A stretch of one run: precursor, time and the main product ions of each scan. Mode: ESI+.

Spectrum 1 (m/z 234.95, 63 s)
80.02  363; 98.46  321; 98.98  327; 131.00  248; 135.96  327; 140.96  279; 146.91  351; 180.92  303; 183.17  260; 193.94  363; 198.93  708; 203.94  260; 216.92  412; 234.95  999

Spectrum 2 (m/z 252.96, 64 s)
79.57  230; 147.95  242; 148.03  238; 161.44  230; 164.94  230; 173.94  230; 194.95  222; 198.93  999; 200.93  290; 213.93  226; 216.94  584; 234.95  890; 235.95  342; 252.95  407

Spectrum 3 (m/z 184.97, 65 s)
88.96  360; 89.95  308; 97.96  360; 115.97  360; 120.95  537; 129.81  354; 133.98  999; 134.94  325; 137.94  337; 138.96  645; 142.98  970; 151.98  285; 156.97  657; 172.97  599

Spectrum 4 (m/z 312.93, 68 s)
219.94  351; 269.92  345; 269.94  315; 276.91  745; 277.91  569; 278.88  351; 281.89  351; 294.92  999; 294.96  363; 295.93  315; 299.91  315; 300.93  345; 309.88  357; 312.93  351

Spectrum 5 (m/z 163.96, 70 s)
97.99  539; 98.46  439; 106.96  431; 109.01  381; 118.97  345; 123.00  395; 124.08  374; 124.97  733; 125.97  395; 133.01  367; 133.98  999; 135.09  367; 136.94  352; 142.98  668

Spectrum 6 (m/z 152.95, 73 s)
51.08  59; 100.94  382; 106.94  421; 109.10  588; 116.93  891; 117.37  206; 117.93  372; 129.82  509; 134.94  999; 136.94  382; 152.95  450

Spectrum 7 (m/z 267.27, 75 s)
98.97  418; 152.95  818; 155.92  400; 176.84  472; 182.93  418; 183.92  472; 198.93  963; 200.94  836; 216.94  999; 236.96  472; 246.90  418; 248.94  481; 248.98  390; 252.96  400

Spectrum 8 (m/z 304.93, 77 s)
193.98  652; 224.94  608; 228.94  586; 238.42  576; 243.42  554; 243.91  576; 245.89  999; 247.08  543; 247.92  684; 260.99  576; 262.89  510; 263.90  836; 275.12  576; 290.89  576

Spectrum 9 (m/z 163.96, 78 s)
58.84  368; 60.01  256; 94.65  355; 116.47  375; 124.97  361; 126.72  164; 126.99  368; 133.98  999; 134.94  191; 135.97  250; 142.98  335; 151.02  197; 152.95  408; 157.96  197

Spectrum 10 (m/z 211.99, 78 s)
89.45  437; 97.96  529; 106.74  290; 106.96  378; 115.97  331; 116.46  267; 119.00  295; 124.97  999; 125.97  405; 132.90  272; 133.98  750; 142.98  267; 154.96  295; 194.91  373

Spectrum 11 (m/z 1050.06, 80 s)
129.05  999; 888.34  40; 896.10  184; 943.98  296; 944.05  175; 945.42  112; 948.90  49; 1005.95  107

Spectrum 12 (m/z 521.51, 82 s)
272.92  550; 360.88  459; 383.88  459; 385.47  652; 391.85  724; 410.33  489; 424.48  999; 424.82  530; 426.73  632; 433.84  550; 442.48  989; 451.48  510; 498.49  540; 499.48  816

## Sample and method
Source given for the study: Bryozoan and Tunicates
Mass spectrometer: maXis
Study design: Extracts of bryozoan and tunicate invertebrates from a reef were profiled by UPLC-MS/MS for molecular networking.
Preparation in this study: Invertebrate extracts analysed by UPLC-MS/MS on a maXis instrument.
Method: UPLC-MS/MS, maXis
Material: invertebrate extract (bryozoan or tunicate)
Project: Moorea Reef Invertebrate Interactions UPLC MS/MS
Repository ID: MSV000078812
